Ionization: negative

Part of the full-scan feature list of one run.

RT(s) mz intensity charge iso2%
281 115.915 1.1e1 - -
281 271.857 1.0e1 - -
281 278.787 9.4e0 - -
282 296.782 2.7e1 - -
282 270.853 2.2e1 - -
282 180.846 1.4e1 - -
283 145.892 2.4e1 - -
283 316.859 1.5e1 - -
284 296.787 2.1e1 - -
284 406.706 1.3e1 - -
285 190.880 2.4e1 - -
285 137.001 2.0e1 - -
285 292.796 1.0e1 - -
286 187.886 1.7e1 - -
287 244.848 2.7e1 - -
287 359.710 2.3e1 - -
287 445.667 2.0e1 - -
287 234.870 1.7e1 - -
287 174.894 1.3e1 - -
288 418.779 2.0e1 - -
288 148.898 2.0e1 - -
288 438.670 1.9e1 - -
288 322.744 1.7e1 - -
289 189.884 1.3e1 - -
289 538.722 1.1e1 - -
290 312.769 2.2e1 - -
290 342.851 1.7e1 - -
290 237.862 1.6e1 - -
290 178.843 1.5e1 - -
291 243.848 1.8e1 - -
291 595.545 1.1e1 - -
292 247.934 1.5e1 - -
293 190.883 2.0e1 - -
294 246.927 2.6e1 - -
294 365.716 1.8e1 - -
294 257.824 1.4e1 - -
295 451.670 1.4e1 - -
296 511.603 1.7e1 - -
296 359.696 1.3e1 - -
296 493.722 8.4e0 - -
296 386.822 8.0e0 - -
297 142.891 2.2e1 - -
298 439.660 1.3e1 - -
298 174.893 9.1e0 - -
299 366.707 2.8e1 - -
299 361.712 2.7e1 - -
299 360.710 2.4e1 - -
299 216.824 2.4e1 - -
299 344.848 2.3e1 - -
299 234.869 1.9e1 - -
299 636.663 1.4e1 - -
300 143.897 2.1e1 - -
300 367.721 1.6e1 - -
300 601.580 1.3e1 - -
300 560.649 1.3e1 - -
301 377.706 1.8e1 - -
301 585.610 1.1e1 - -
302 298.792 2.5e1 - -
303 218.826 2.4e1 - -
303 390.802 2.3e1 - -
303 220.822 2.3e1 - -
303 296.789 2.2e1 - -
303 102.930 1.6e1 - -
303 217.820 1.5e1 - -
303 640.598 1.3e1 - -
303 393.814 6.8e0 - -
304 246.930 2.7e1 - -
304 236.865 1.6e1 - -
305 418.785 2.4e1 - -
305 259.818 1.9e1 - -
305 189.878 1.3e1 - -
306 101.964 1.5e1 - -
306 294.791 1.2e1 - -
306 563.639 1.1e1 - -
307 401.799 1.5e1 - -
307 174.894 1.2e1 - -
308 509.597 1.4e1 - -
309 359.706 2.5e1 - -
309 357.709 1.6e1 - -
309 256.821 1.5e1 - -
310 234.865 2.3e1 - -
310 116.924 2.0e1 - -
310 316.863 1.6e1 - -
310 104.925 9.1e0 - -
311 187.881 2.2e1 - -
311 622.589 1.4e1 - -
311 237.865 1.3e1 - -
312 358.713 1.9e1 - -
312 380.700 1.2e1 - -
312 439.698 8.5e0 - -
313 145.894 2.5e1 - -
313 247.933 1.8e1 - -
313 537.654 8.1e0 - -
314 494.728 2.3e1 - -
314 637.573 1.0e1 - -
315 166.885 2.2e1 - -
315 322.749 1.9e1 - -
316 244.846 2.6e1 - -
316 192.882 1.5e1 - -
316 294.796 9.1e0 - -
316 462.743 6.5e0 - -
317 451.667 1.3e1 - -
318 102.931 2.5e1 - -
318 142.887 2.3e1 - -
320 448.674 2.3e1 - -
320 359.708 1.9e1 - -
320 404.701 1.7e1 - -
320 326.742 8.1e0 - -
321 406.705 1.9e1 - -
321 163.883 1.4e1 - -
322 492.697 2.4e1 - -
322 116.924 2.0e1 - -
322 296.779 1.5e1 - -
322 245.857 1.2e1 - -
322 678.581 1.1e1 - -
322 572.664 7.1e0 - -
323 362.709 2.8e1 - -
323 202.886 2.5e1 - -
323 142.893 2.5e1 - -
323 184.885 1.8e1 - -
324 145.896 2.2e1 - -
324 178.840 1.2e1 - -
324 488.662 1.2e1 - -
325 137.002 2.6e1 - -
325 361.714 2.4e1 - -
325 236.863 2.0e1 - -
325 115.919 1.5e1 - -
325 192.881 1.3e1 - -
326 116.927 2.2e1 - -
326 218.817 2.0e1 - -
326 430.775 1.8e1 - -
326 559.630 1.0e1 - -
326 678.604 7.1e0 - -
328 188.881 2.4e1 - -
328 200.884 8.1e0 - -
328 174.854 7.4e0 - -
329 388.800 1.1e1 - -
330 238.863 1.9e1 - -
330 295.794 1.4e1 - -
330 755.501 1.2e1 - -
331 360.714 2.3e1 - -
331 483.693 1.7e1 - -
331 367.729 1.5e1 - -
331 453.662 1.5e1 - -
331 408.708 1.4e1 - -
331 502.595 1.2e1 - -
331 590.551 1.2e1 - -
331 554.628 9.3e0 - -
332 145.891 2.6e1 - -
332 449.670 2.6e1 - -
332 490.772 1.7e1 - -
332 533.700 1.7e1 - -
332 239.859 1.4e1 - -
332 247.930 1.3e1 - -
332 525.643 1.1e1 - -
333 361.705 2.3e1 - -
333 527.676 2.0e1 - -
333 480.704 1.3e1 - -
334 344.850 2.4e1 - -
334 444.659 1.8e1 - -
334 100.929 1.2e1 - -
334 115.916 1.0e1 - -
335 492.716 2.6e1 - -
335 309.780 2.3e1 - -
335 322.746 1.7e1 - -
335 292.798 1.4e1 - -
335 396.705 1.0e1 - -
336 429.792 2.3e1 - -
336 589.562 1.3e1 - -
336 261.821 1.2e1 - -
336 371.697 7.3e0 - -
338 378.694 1.4e1 - -
338 440.674 1.3e1 - -
339 216.821 1.4e1 - -
339 178.843 1.4e1 - -
340 137.006 2.1e1 - -
340 407.702 1.3e1 - -
340 553.612 1.0e1 - -
341 148.899 2.2e1 - -
341 382.708 1.0e1 - -
342 360.702 2.2e1 - -
342 494.709 2.2e1 - -
342 450.666 1.7e1 - -
342 686.495 1.0e1 - -
343 270.856 2.8e1 - -
343 116.927 2.0e1 - -
343 556.624 9.3e0 - -
344 218.821 2.5e1 - -
344 344.845 2.2e1 - -
344 166.883 1.5e1 - -
344 237.867 1.3e1 - -
345 246.931 2.6e1 - -
345 358.721 2.3e1 - -
345 236.864 1.8e1 - -
345 454.661 1.7e1 - -
345 115.916 1.3e1 - -
346 294.797 1.3e1 - -
346 206.876 1.1e1 - -
346 375.696 1.1e1 - -
346 630.535 1.0e1 - -
